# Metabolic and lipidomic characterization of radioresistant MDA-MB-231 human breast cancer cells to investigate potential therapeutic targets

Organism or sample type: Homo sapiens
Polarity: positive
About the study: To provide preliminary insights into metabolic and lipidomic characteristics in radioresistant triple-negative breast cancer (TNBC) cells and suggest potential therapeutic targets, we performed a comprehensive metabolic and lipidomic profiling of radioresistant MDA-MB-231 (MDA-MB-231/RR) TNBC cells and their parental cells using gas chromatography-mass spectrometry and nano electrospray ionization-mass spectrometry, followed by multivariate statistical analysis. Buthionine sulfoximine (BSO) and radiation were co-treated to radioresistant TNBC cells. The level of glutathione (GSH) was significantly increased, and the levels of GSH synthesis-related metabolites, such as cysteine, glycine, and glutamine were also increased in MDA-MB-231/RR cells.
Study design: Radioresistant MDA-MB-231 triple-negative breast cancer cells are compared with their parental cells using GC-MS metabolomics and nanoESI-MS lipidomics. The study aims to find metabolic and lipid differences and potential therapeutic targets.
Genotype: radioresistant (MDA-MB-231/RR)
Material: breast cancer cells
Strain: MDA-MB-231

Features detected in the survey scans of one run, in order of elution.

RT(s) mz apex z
39 983.4 1.6e4 -
39 532.2 3.5e4 -
39 782.8 2.3e4 -
39 522.8 2.1e4 -
39 775.6 1.9e4 -
39 704.0 1.9e4 -
39 626.1 1.9e4 -
39 774.2 1.6e4 -
40 531.9 2.3e4 -
40 986.8 1.9e4 -
40 833.2 2.9e4 -
40 576.4 2.9e4 -
40 790.3 2.8e4 -
40 607.7 2.1e4 -
40 794.5 1.9e4 -
40 894.7 1.8e4 -
40 641.7 1.8e4 -
40 1072.1 1.7e4 -
40 733.2 2.4e4 -
40 685.0 2.2e4 -
40 1033.4 2.0e4 -
40 628.2 1.8e4 -
40 680.0 1.8e4 -
40 1008.9 3.5e4 -
40 703.6 2.5e4 -
40 842.2 2.3e4 1
40 773.1 2.0e4 -
40 984.9 2.0e4 -
40 617.0 1.9e4 -
40 688.0 1.7e4 -
40 766.3 1.6e4 -
40 896.0 3.5e4 -
40 480.7 1.9e4 -
40 1056.0 1.8e4 -
40 582.9 1.7e4 -
40 752.5 1.7e4 -
40 640.7 1.6e4 -
40 1030.5 1.6e4 -
40 821.1 3.0e4 1
40 768.7 2.4e4 -
40 704.6 2.1e4 1
40 797.8 2.0e4 -
40 579.6 1.8e4 -
40 763.7 1.8e4 1
40 813.7 1.8e4 -
40 586.4 1.7e4 -
40 764.3 1.6e4 -
40 825.1 1.6e4 -
40 504.6 2.6e4 -
40 1055.4 1.7e4 -
40 633.0 1.7e4 -
40 778.0 1.6e4 1
40 746.6 3.5e4 -
40 817.9 3.2e4 -
40 732.1 2.5e4 -
40 1036.0 2.4e4 -
40 626.5 2.2e4 -
40 748.4 2.2e4 -
40 1039.1 2.0e4 -
40 904.2 1.9e4 -
40 850.2 1.9e4 -
40 1042.1 1.9e4 -
40 671.2 1.7e4 -
41 608.9 3.4e4 -
41 611.1 3.1e4 -
41 594.1 3.0e4 -
41 759.5 2.7e4 -
41 832.5 2.3e4 -
41 780.6 2.2e4 -
41 1057.0 2.1e4 -
41 533.2 1.9e4 -
41 1038.3 1.9e4 -
41 702.8 1.6e4 -
41 759.1 3.6e4 -
41 895.3 3.3e4 -
41 608.9 3.0e4 -
41 624.8 2.3e4 -
41 504.6 2.1e4 -
41 1072.5 1.8e4 -
41 782.6 3.1e4 -
41 1035.0 2.3e4 -
41 750.3 2.1e4 -
41 792.3 1.7e4 -
41 1037.1 2.6e4 -
41 844.4 2.2e4 -
41 775.6 2.1e4 -
41 808.9 1.9e4 -
41 676.1 1.9e4 -
41 794.0 1.9e4 -
41 986.4 2.9e4 -
41 812.3 2.2e4 -
41 984.9 2.2e4 -
41 1041.8 1.8e4 1
41 600.7 1.8e4 -
41 833.8 1.8e4 -
41 628.2 1.7e4 -
41 718.4 2.5e4 -
41 615.0 2.3e4 -
41 834.0 2.2e4 -
41 685.9 2.1e4 -
41 625.6 2.0e4 -
41 778.4 1.7e4 -
41 590.4 1.7e4 -
41 601.0 1.6e4 -
41 816.8 3.2e4 -
41 805.2 2.8e4 -
41 671.6 2.3e4 -
41 913.4 2.1e4 -
41 611.8 2.1e4 -
41 687.3 2.0e4 -
41 671.0 1.9e4 -
41 523.0 1.7e4 -
41 768.7 1.7e4 -
41 581.2 1.6e4 -
41 820.6 3.3e4 -
41 805.4 2.7e4 -
41 832.3 2.7e4 -
41 834.6 2.7e4 -
41 677.2 2.2e4 -
41 1037.9 2.2e4 1
41 836.7 1.9e4 -
42 759.0 3.6e4 -
42 594.2 2.9e4 -
42 706.6 2.8e4 -
42 798.2 2.5e4 -
42 810.5 2.4e4 -
42 894.4 2.4e4 -
42 777.3 2.0e4 -
42 766.4 2.0e4 1
42 522.3 1.9e4 -
42 703.1 1.7e4 -
42 1019.3 1.7e4 -
42 1038.6 1.7e4 -
42 908.2 1.7e4 -
42 785.7 3.3e4 -
42 734.6 3.1e4 -
42 576.9 2.7e4 -
42 626.1 2.2e4 -
42 896.3 3.4e4 -
42 985.6 2.3e4 -
42 532.2 3.5e4 -
42 835.0 2.5e4 -
42 613.0 2.3e4 -
42 831.0 1.8e4 -
42 777.2 1.7e4 -
42 578.0 2.8e4 -
42 789.6 3.5e4 -
42 532.2 3.1e4 -
42 746.5 3.1e4 -
42 718.6 2.7e4 1
42 774.8 2.6e4 -
42 1036.9 2.5e4 -
42 797.8 2.2e4 -
42 1034.0 1.9e4 -
42 575.9 1.9e4 -
42 795.9 1.8e4 -
42 598.7 1.8e4 -
42 599.8 1.8e4 -
42 735.9 1.7e4 -
42 780.3 1.7e4 -
42 773.9 1.6e4 -
42 565.2 1.6e4 -
42 595.2 2.9e4 -
42 822.5 2.4e4 -
42 522.3 2.3e4 -
42 822.8 2.2e4 -
42 783.6 2.1e4 -
42 828.9 1.8e4 -
42 757.8 1.8e4 -
42 1007.4 1.6e4 -
42 745.5 2.2e4 -
42 897.7 2.1e4 -
42 708.0 2.1e4 -
42 1032.7 1.7e4 -
43 1014.3 3.6e4 -
43 896.8 2.8e4 1
43 985.3 2.5e4 -
43 814.5 2.5e4 -
43 825.0 2.5e4 -
43 769.4 2.1e4 -
43 613.3 1.9e4 -
43 623.7 1.8e4 -
43 1088.4 1.7e4 -
43 684.1 2.5e4 -
43 834.4 2.4e4 -
43 625.0 2.4e4 -
43 746.1 2.3e4 -
43 583.2 2.2e4 -
43 537.0 1.9e4 -
43 598.4 1.7e4 -
43 762.7 2.4e4 -
43 791.3 2.2e4 -
43 626.8 2.2e4 -
43 806.5 2.0e4 1
43 686.9 1.9e4 -
43 562.8 1.9e4 -
43 638.9 1.8e4 -
43 668.0 1.6e4 -
43 1040.6 1.6e4 -
43 613.6 1.6e4 -
43 703.6 3.1e4 -
43 733.5 2.9e4 -
43 894.9 2.7e4 -
43 593.7 2.2e4 -
43 776.5 2.1e4 -
43 795.4 1.9e4 -
43 742.5 1.8e4 -
43 1020.2 1.7e4 -
43 1019.9 1.7e4 -
43 685.0 3.3e4 -
43 833.1 2.7e4 -
43 631.2 2.2e4 -
43 832.2 2.0e4 -
43 607.1 1.9e4 -
43 531.7 1.8e4 -
43 1156.0 1.7e4 -
43 820.6 2.7e4 -
43 823.9 2.1e4 -
43 823.3 2.0e4 -
43 986.6 1.9e4 -
43 533.2 1.8e4 -
43 609.6 3.0e4 -
43 721.0 2.2e4 -
43 835.7 2.0e4 1
43 793.5 1.8e4 -
43 1044.3 1.8e4 -
43 606.6 1.7e4 -
43 734.6 3.5e4 -
43 564.2 2.4e4 -
43 719.4 1.9e4 -
43 707.6 1.8e4 -
43 1038.6 1.7e4 -
43 924.5 1.6e4 -
44 808.6 2.8e4 -
44 822.5 2.7e4 -
44 1168.4 2.7e4 -
44 986.1 2.0e4 -
44 627.8 2.0e4 -
44 848.6 1.8e4 -
44 1072.0 1.8e4 -
44 731.5 1.7e4 -
44 1168.1 1.7e4 -
44 796.6 3.4e4 -
44 816.8 3.4e4 -
44 641.1 2.1e4 -
44 586.1 2.1e4 -
44 639.3 2.0e4 -
44 826.2 1.9e4 -
44 768.1 1.8e4 -
44 827.0 1.6e4 -
44 812.7 2.3e4 1
44 719.3 2.3e4 -
44 596.7 2.0e4 -
44 1032.3 1.6e4 -
44 784.5 3.1e4 -
44 833.1 3.0e4 -
44 1169.5 2.4e4 1
44 732.2 2.1e4 -
44 1040.9 1.8e4 -
44 582.9 1.7e4 -
44 614.2 2.1e4 -
44 1037.3 2.1e4 -
44 622.9 1.9e4 -
44 775.8 1.8e4 -
44 798.6 1.8e4 -
44 1042.6 1.7e4 1
44 612.3 3.0e4 -
44 809.7 2.1e4 -
44 640.4 2.0e4 -
44 843.0 1.8e4 -
44 670.7 1.8e4 -
44 616.0 1.7e4 -
44 793.1 1.6e4 -
44 622.5 1.6e4 -
44 578.5 3.4e4 -
44 790.4 2.7e4 -
44 744.5 2.5e4 -
44 747.4 2.4e4 -
44 676.1 1.8e4 -
44 759.7 3.0e4 -
44 776.9 2.4e4 1
44 777.4 2.2e4 -
44 577.3 1.9e4 -
44 523.7 1.7e4 -
44 608.0 1.6e4 -
45 784.9 3.5e4 -
45 592.8 3.3e4 -
45 687.2 2.2e4 -
45 480.6 1.8e4 -
45 986.6 1.8e4 -
45 1085.5 1.7e4 -
45 1007.3 1.7e4 -
45 943.8 1.6e4 -
45 721.3 3.0e4 -
45 626.9 2.7e4 -
45 684.1 2.4e4 -
45 1168.1 2.2e4 -
45 1033.6 2.1e4 -
45 686.7 1.8e4 -
45 812.0 1.7e4 -
45 521.9 1.7e4 -
45 640.1 1.7e4 -
45 758.0 2.8e4 -
45 776.4 2.4e4 -
45 748.4 2.1e4 -
45 809.0 1.9e4 -
45 794.5 1.7e4 -
45 1170.6 1.6e4 -
45 1032.6 1.6e4 -
45 811.5 2.3e4 -
45 791.1 2.0e4 -
45 1041.6 2.0e4 -
45 807.9 2.0e4 -
45 836.6 1.9e4 -
45 520.6 1.9e4 -
45 622.5 1.7e4 -
45 985.2 2.7e4 -
45 704.8 2.2e4 -
45 624.2 2.0e4 -
45 772.6 1.9e4 1
45 1043.3 1.8e4 -
45 590.9 1.8e4 -
45 778.1 1.8e4 -
45 820.8 2.7e4 -
45 815.4 2.3e4 -
45 816.0 2.1e4 -
45 590.8 2.0e4 -
45 1026.4 1.6e4 -
45 706.6 2.6e4 -
45 782.8 2.6e4 -
45 797.5 2.5e4 -
45 627.6 2.4e4 -
45 832.5 2.4e4 -
45 686.9 2.0e4 -
45 1071.9 1.9e4 1
45 619.1 1.7e4 -
45 742.6 1.6e4 -
46 585.4 3.4e4 -
46 808.5 2.4e4 -
46 790.4 2.4e4 -
46 706.7 2.1e4 -
46 1039.8 1.8e4 -
46 757.7 1.8e4 -
46 1169.0 1.7e4 -
46 532.1 3.5e4 -
46 611.1 3.4e4 -
46 896.6 3.2e4 1
46 593.1 3.0e4 -
46 789.7 2.8e4 -
46 685.1 2.5e4 -
46 625.0 2.4e4 -
46 945.1 2.1e4 -
46 783.5 2.1e4 -
46 676.5 2.1e4 -
46 835.5 2.0e4 -
46 484.9 1.8e4 -
46 827.3 1.6e4 -
46 778.5 1.6e4 -
46 824.6 3.4e4 -
46 810.5 2.8e4 -
46 1036.2 2.6e4 -
46 537.2 2.1e4 -
46 599.0 1.7e4 -
46 616.4 1.7e4 -
46 735.5 1.6e4 -
46 702.2 1.6e4 -
46 768.5 2.8e4 -
46 718.6 1.9e4 -
46 825.2 1.9e4 -
46 752.5 1.9e4 -
46 1085.1 1.6e4 -
46 606.9 2.4e4 -
46 1056.4 2.1e4 -
46 676.6 1.9e4 -
46 921.1 1.8e4 1
46 523.3 1.7e4 -
46 730.5 1.7e4 -
46 796.7 1.6e4 -
46 1010.0 3.3e4 -
46 782.6 3.3e4 -
46 798.7 2.9e4 -
46 821.5 2.6e4 -
46 766.3 2.0e4 -
46 795.5 1.9e4 -
46 1008.5 1.8e4 -
46 609.5 3.1e4 -
46 595.4 3.0e4 -
46 1036.9 2.7e4 -
46 791.2 2.1e4 -
46 686.1 2.0e4 -
46 480.7 1.9e4 -
46 1055.8 1.7e4 -
46 1019.5 1.6e4 -
46 745.4 1.6e4 -
46 790.6 2.3e4 -
46 562.6 2.2e4 -
46 811.7 2.1e4 -
46 684.4 2.0e4 -
46 773.3 1.7e4 -
47 1034.6 2.4e4 -
